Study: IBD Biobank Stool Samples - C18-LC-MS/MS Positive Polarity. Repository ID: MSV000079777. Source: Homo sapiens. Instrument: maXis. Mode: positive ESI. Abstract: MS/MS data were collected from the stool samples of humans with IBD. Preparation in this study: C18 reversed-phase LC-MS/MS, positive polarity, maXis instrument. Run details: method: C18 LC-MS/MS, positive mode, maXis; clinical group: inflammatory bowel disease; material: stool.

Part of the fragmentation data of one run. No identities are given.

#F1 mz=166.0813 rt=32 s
120.0774 100
103.0514 90
121.0802 11
104.0541 11
91.0508 6
93.0668 4
102.0434 4
119.0688 3
118.0614 3

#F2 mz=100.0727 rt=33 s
100.0726 100

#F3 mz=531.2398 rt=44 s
215.1387 100
216.1415 26
155.0804 21
242.0769 15
272.1577 13
169.1321 10
185.0558 10
243.1315 10
260.0864 9
116.0691 9
414.1629 9
201.1185 8
175.0706 8
205.0988 8
177.1008 8
317.1058 8
200.0700 8
296.1191 8
230.0767 7
199.0743 7
212.0603 7
185.0841 7

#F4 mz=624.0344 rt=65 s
622.0289 100
540.0060 14
477.9866 7
475.9898 6
558.0164 5
415.9714 3
455.9866 3
624.0354 2

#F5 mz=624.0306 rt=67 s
622.0294 100
540.0056 13
477.9883 8
475.9937 5
558.0150 5
393.9688 3
415.9702 3
624.0320 3
331.9548 3
413.9757 3
455.9848 2
541.0081 2

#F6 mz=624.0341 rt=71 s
622.0292 100
540.0050 15
477.9889 8
558.0164 6
455.9842 4
393.9704 4
415.9720 4
475.9932 3
331.9531 3
624.0330 3

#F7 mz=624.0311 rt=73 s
622.0284 100
540.0052 13
477.9883 6
558.0150 5
475.9916 4
393.9701 3
455.9866 3
541.0071 3
624.0346 3
351.9576 3
415.9710 2
413.9748 2

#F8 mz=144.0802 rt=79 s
144.0778 100
117.0582 48
115.0542 44
128.0589 30
116.0596 28
118.0629 20
119.0464 12
101.0353 12
118.0875 12
109.0693 11
117.0379 10
52.9697 10
102.0449 8
126.0470 8
130.9572 8
103.0551 7
142.0620 7
77.9615 7
117.1200 7
129.0566 6
134.0621 6
89.0443 6

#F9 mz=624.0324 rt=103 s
622.0289 100
540.0042 18
477.9872 6
558.0149 5
475.9912 4
455.9861 4
393.9695 3
624.0326 3
415.9710 2
289.9409 2
331.9543 2

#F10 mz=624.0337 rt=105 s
622.0292 100
540.0046 11
477.9878 6
558.0178 4
475.9906 4
393.9691 4
455.9873 4
624.0310 3
351.9572 2
413.9785 2

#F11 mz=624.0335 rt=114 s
622.0294 100
540.0042 16
477.9876 6
558.0158 6
393.9698 4
624.0320 4
413.9766 3
331.9525 3
475.9933 3
455.9874 3
541.0071 2

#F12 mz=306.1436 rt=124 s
188.0695 100
202.9812 37
146.0589 28
221.0112 23
244.9907 20
189.0737 20
159.1189 18
204.9763 17
244.1656 17
239.0215 15
170.1223 14
171.0458 14
185.2238 14
212.9729 14
134.0598 14
177.0528 14
231.0759 14
207.0945 14
221.1560 14
121.0916 13
156.0671 13
151.0131 13

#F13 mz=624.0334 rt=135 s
622.0291 100
540.0052 13
477.9860 6
558.0133 5
455.9843 4
413.9763 4
393.9696 4
624.0309 3
289.9440 3
475.9926 3
457.9871 2
541.0057 2

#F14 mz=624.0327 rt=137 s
622.0292 100
540.0051 18
477.9893 6
558.0151 5
393.9694 4
455.9851 4
624.0327 3
475.9921 2
541.0094 2
415.9716 2
351.9594 2

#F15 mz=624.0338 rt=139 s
622.0298 100
540.0045 16
477.9857 8
558.0156 6
393.9718 5
475.9908 3
331.9506 3
415.9724 3
541.0070 2
624.0321 2
351.9608 2

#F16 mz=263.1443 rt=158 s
120.0830 100
103.0556 41
121.0907 33
116.0729 27
158.0617 18
175.0903 18
203.1066 14
177.0613 13
225.9308 13
185.0115 12
256.1218 12
124.0453 12
116.0919 12
180.0487 12
213.0395 12
247.1388 11
114.0683 11
231.1716 11
143.0891 11
167.1214 11
189.0499 11
174.0975 11

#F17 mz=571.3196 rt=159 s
230.1179 100
215.1429 55
243.1373 29
231.1013 23
213.0900 17
329.1897 12
244.1439 12
197.1303 9
129.0685 9
408.1944 8
216.1455 8
155.0831 8
145.0623 8
332.1845 8
212.1071 7
133.0647 7
141.0705 7
342.2076 7
315.2118 6
143.1229 6
199.0743 6
204.0854 6

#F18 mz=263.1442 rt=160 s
120.0835 100
116.0734 35
103.0557 28
157.0790 14
172.0395 14
116.0962 13
133.0566 13
133.0016 12
184.0098 12
224.0346 12
99.0276 12
158.0651 11
121.0881 11
131.0693 11
198.0688 11
125.0591 11
205.1015 11
149.0298 11
119.9967 11
132.0440 11
127.0431 10
129.0675 10

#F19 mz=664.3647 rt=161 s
371.1897 100
664.3636 82
274.1380 24
372.1961 22
391.2357 20
195.1141 18
294.1760 18
177.0822 13
167.1167 13
622.0230 13
197.1278 10
126.0580 10
231.0972 10
155.0804 9
425.1626 8
297.0946 8
373.2003 8
323.8685 8
226.1591 8
470.4246 7
215.1383 7
357.1715 7

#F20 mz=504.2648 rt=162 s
173.1271 100
201.1222 94
316.1495 42
215.1012 25
312.1922 24
203.0985 19
129.0995 18
294.1768 18
283.1733 17
329.1543 16
127.0844 15
202.1220 15
273.1288 15
286.1312 14
229.1184 14
183.1106 14
195.1143 14
174.1298 13
120.0766 12
203.0569 12
335.2165 12
164.0485 11

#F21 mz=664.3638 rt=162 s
371.1919 100
664.3641 44
274.1384 18
195.1104 16
391.2302 16
372.1992 14
126.0543 11
371.2375 9
98.0557 7
127.0852 7
215.1434 7
204.0886 7
294.1813 7
163.0404 6
464.2455 6
622.0358 6
207.1089 6
196.1134 6
398.2009 6
199.1090 5
283.1733 5
448.1974 5

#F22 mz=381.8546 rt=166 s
156.0758 100
110.0706 90
199.1061 23
120.0814 22
227.1010 15
287.1501 14
183.1098 12
127.0506 11
221.1298 11
173.1277 9
285.0959 9
115.0845 9
192.1103 9
231.1089 9
112.0883 9
157.0775 9
300.1237 8
95.0632 8
136.0741 8
185.1019 8
126.0528 8
172.0708 8

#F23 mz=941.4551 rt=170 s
611.3380 100
725.3439 64
395.2278 45
941.4534 41
612.3425 35
294.1788 26
726.3470 23
624.2961 18
331.1257 16
295.1797 14
377.2156 13
625.2992 13
351.2346 12
351.2039 12
428.1751 10
698.3580 8
217.1181 7
378.2158 7
368.0496 7
266.1884 6
153.0155 6
400.1826 6

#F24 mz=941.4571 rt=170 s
611.3408 100
725.3447 61
395.2287 38
612.3421 38
941.4546 33
294.1797 28
624.2979 23
726.3455 23
396.2339 14
428.1804 10
613.3439 10
727.3471 10
266.1874 10
409.2038 9
331.1213 8
707.3334 8
318.1612 8
260.0877 7
573.2661 7
217.1165 7
311.2037 7
312.1892 7

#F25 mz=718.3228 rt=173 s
302.1335 100
298.1378 40
213.0876 37
201.1242 34
229.1160 23
303.1382 23
399.1851 21
171.0750 17
155.0804 14
403.1818 14
400.1900 13
147.0723 13
230.1169 11
127.0874 10
454.1883 10
682.3023 10
381.1750 10
456.1970 9
185.0952 9
167.1185 8
205.0788 8
284.1246 8

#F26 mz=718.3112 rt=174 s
302.1279 100
298.1323 34
229.1114 33
303.1307 30
201.1200 27
399.1765 24
213.0804 18
316.1547 15
454.1802 14
226.1140 12
417.1880 11
284.1243 11
400.1808 10
155.0797 10
202.1237 9
204.0797 9
214.0851 9
353.1760 9
718.3066 9
349.1800 8
408.2187 8
324.1123 8

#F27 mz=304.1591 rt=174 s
159.0874 100
144.0778 59
132.0782 54
188.0658 42
170.0551 32
146.0555 22
160.0908 21
130.0626 18
142.0589 17
189.0664 14
120.0792 14
287.1302 12
115.0841 12
160.0720 11
209.0774 11
110.0686 10
115.0503 10
190.0678 10
250.1375 10
145.0784 10
133.0808 10
158.0769 10

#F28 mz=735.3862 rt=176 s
371.1841 100
266.1447 55
274.1323 40
735.3841 29
372.1862 24
365.2087 23
169.0915 16
347.1501 15
177.0470 15
243.1140 15
523.2885 15
311.1290 14
210.1019 14
357.1665 14
215.0987 14
199.1039 13
267.1466 13
195.1064 12
434.2571 12
337.2126 11
677.4182 11
130.0893 11

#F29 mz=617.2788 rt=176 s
141.0976 100
129.0967 89
191.0464 89
136.0724 87
539.9945 87
511.2407 78
268.1215 73
127.0858 72
414.1834 70
171.0712 68
177.0494 64
300.1071 62
169.0927 59
345.1410 58
143.0767 56
120.0774 54
155.0762 54
187.1382 53
281.1068 52
535.2446 52
397.1638 51
301.1405 50

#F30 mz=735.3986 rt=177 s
371.1905 100
347.1555 35
372.1926 27
735.4020 22
664.3596 18
169.0962 16
266.1522 16
274.1391 15
199.1112 15
337.2209 13
187.1061 12
169.1320 12
348.1584 11
254.1090 11
244.1273 10
166.0608 10
437.2191 10
275.1383 10
521.1607 10
185.0894 9
219.1182 9
352.1404 9
